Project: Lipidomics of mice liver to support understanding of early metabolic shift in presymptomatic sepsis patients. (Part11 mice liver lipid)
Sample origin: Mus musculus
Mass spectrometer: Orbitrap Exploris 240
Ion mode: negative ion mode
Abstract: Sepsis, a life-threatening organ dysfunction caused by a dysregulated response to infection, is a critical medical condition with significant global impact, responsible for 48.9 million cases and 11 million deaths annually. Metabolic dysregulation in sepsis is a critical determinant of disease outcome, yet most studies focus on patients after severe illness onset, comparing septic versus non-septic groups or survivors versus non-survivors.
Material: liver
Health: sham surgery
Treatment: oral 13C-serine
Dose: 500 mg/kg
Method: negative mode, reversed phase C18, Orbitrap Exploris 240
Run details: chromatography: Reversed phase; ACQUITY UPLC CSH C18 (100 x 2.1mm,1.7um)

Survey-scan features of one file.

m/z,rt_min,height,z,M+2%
257.819,2.81,1.2e5,-,-
229.874,2.81,7.8e4,-,-
341.049,2.82,3.5e5,-,-
221.842,2.82,2.7e5,-,-
502.138,2.82,7.3e4,-,-
261.892,2.82,7.1e4,-,-
255.822,2.83,1.2e5,-,-
313.054,2.83,6.1e4,-,-
560.818,2.87,7.2e4,-,-
588.820,2.89,7.6e4,-,-
769.996,2.90,3.4e5,1,-
732.022,2.90,2.1e5,1,-
767.054,2.90,1.4e5,1,-
761.023,2.90,1.3e5,-,-
700.804,2.90,1.2e5,-,-
296.882,2.90,1.1e5,-,-
709.076,2.90,8.9e4,-,-
492.898,2.90,6.3e4,-,-
697.127,2.91,3.9e5,1,105
757.025,2.91,3.4e5,1,81
741.135,2.91,2.5e5,-,-
201.071,2.91,2.4e5,-,-
742.135,2.91,2.1e5,1,45
203.074,2.91,2.1e5,-,-
232.764,2.91,1.6e5,-,-
706.821,2.91,1.3e5,-,-
672.149,2.91,1.3e5,-,-
742.051,2.91,1.3e5,-,-
740.137,2.91,1.2e5,-,-
717.092,2.91,1.1e5,-,-
227.494,2.91,1.1e5,-,-
817.153,2.91,1.1e5,-,-
739.174,2.91,9.1e4,-,-
1308.202,2.92,3.9e5,1,-
738.102,2.92,3.4e5,1,61
1272.223,2.92,3.1e5,1,-
681.156,2.92,2.2e5,1,-
881.083,2.92,1.6e5,-,-
715.094,2.92,1.0e5,-,-
240.059,2.92,1.0e5,-,-
554.869,2.92,9.7e4,-,-
255.770,2.92,6.1e4,-,-
794.031,2.93,3.0e5,1,74
783.039,2.93,1.2e5,-,-
305.917,2.93,1.0e5,-,-
365.883,2.93,7.4e4,-,-
278.908,2.93,7.1e4,-,-
328.881,2.93,6.6e4,-,-
280.941,2.95,6.2e4,-,-
654.807,2.96,6.7e4,-,-
991.418,2.97,5.9e4,-,-
492.194,2.98,2.9e5,1,35
518.143,2.98,2.5e5,1,94
221.842,2.98,2.3e5,-,-
502.223,2.98,1.8e5,1,-
505.172,2.98,1.2e5,-,-
522.136,2.98,8.5e4,-,-
225.897,2.98,7.3e4,-,-
711.070,2.98,6.7e4,1,-
560.819,2.98,5.9e4,-,-
489.829,2.98,5.9e4,-,-
445.275,2.99,2.2e5,1,-
523.253,2.99,8.4e4,-,-
517.277,2.99,7.1e4,-,-
486.159,2.99,6.2e4,-,-
595.101,3.00,2.4e5,1,40
393.278,3.00,8.5e4,1,37
457.298,3.00,6.4e4,-,-
467.190,3.02,3.4e5,1,-
355.158,3.02,2.3e5,1,-
374.132,3.02,2.2e5,1,36
417.207,3.02,1.5e5,1,-
476.085,3.02,8.9e4,-,-
594.396,3.02,8.2e4,-,-
651.124,3.02,8.2e4,-,-
583.136,3.02,7.9e4,-,-
509.237,3.02,7.4e4,1,-
255.233,3.02,7.3e4,-,-
416.074,3.03,3.5e5,1,75
384.161,3.03,3.1e5,1,-
426.103,3.03,8.7e4,-,-
397.138,3.03,8.0e4,1,-
677.425,3.03,7.4e4,-,-
703.476,3.03,7.1e4,1,-
389.212,3.03,6.5e4,-,-
420.068,3.04,8.2e4,-,-
207.837,3.07,1.8e5,-,-
205.840,3.07,1.7e5,-,-
217.866,3.07,7.6e4,-,-
229.921,3.07,6.7e4,-,-
215.868,3.08,1.1e5,-,-
252.997,3.08,1.0e5,-,-
257.819,3.08,9.9e4,-,-
502.137,3.08,8.3e4,-,-
261.892,3.08,6.6e4,-,-
651.102,3.08,5.9e4,1,-
299.002,3.09,3.5e5,1,-
522.136,3.11,2.1e5,-,-
486.159,3.11,1.7e5,-,-
545.272,3.11,1.4e5,-,-
